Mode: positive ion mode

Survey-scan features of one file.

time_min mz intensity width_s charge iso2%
3.89 1693.443 1.4e2 2 - -
3.93 612.157 6.0e3 3 1 10
3.93 449.102 6.5e2 3 1 5
3.93 1221.304 5.5e2 3 1 22
3.93 612.725 2.8e2 3 - -
3.93 1831.451 2.5e2 2 1 53
3.93 609.138 2.3e2 4 - -
3.93 643.149 1.8e2 5 1 -
3.93 1275.229 1.5e2 3 1 36
3.93 1243.296 1.1e2 3 1 -
3.94 610.147 3.7e2 4 - -
3.94 664.069 1.6e2 6 - -
3.94 1274.210 1.6e2 4 - -
3.95 633.139 2.1e2 4 1 -
3.95 665.076 1.4e2 5 - -
3.97 757.215 1.8e2 3 - -
3.98 422.156 1.0e2 2 - -
4.00 595.159 7.2e2 3 1 -
4.02 337.050 3.8e2 5 1 -
4.03 652.801 1.7e2 2 2 -
4.06 245.184 1.9e2 3 - -
4.06 1151.278 1.1e2 3 - -
4.07 566.150 3.1e3 3 1 7
4.07 547.138 2.9e2 3 1 -
4.07 587.130 2.0e2 3 - -
4.08 340.068 8.4e2 3 1 -
4.08 727.200 3.6e2 3 1 13
4.08 730.041 1.9e2 3 1 -
4.09 787.223 1.3e2 3 - -
4.12 450.102 1.5e3 3 1 -
4.12 448.094 2.8e2 3 - -
4.12 431.092 2.1e2 3 - -
4.14 773.185 2.3e3 3 1 -
4.15 1337.329 1.4e2 3 1 24
4.16 565.118 6.9e3 2 - -
4.16 587.132 2.2e2 5 1 9
4.16 567.335 1.5e2 4 - -
4.16 1182.217 1.2e2 4 1 58
4.17 566.149 4.8e3 4 1 7
4.17 547.139 6.3e2 4 1 8
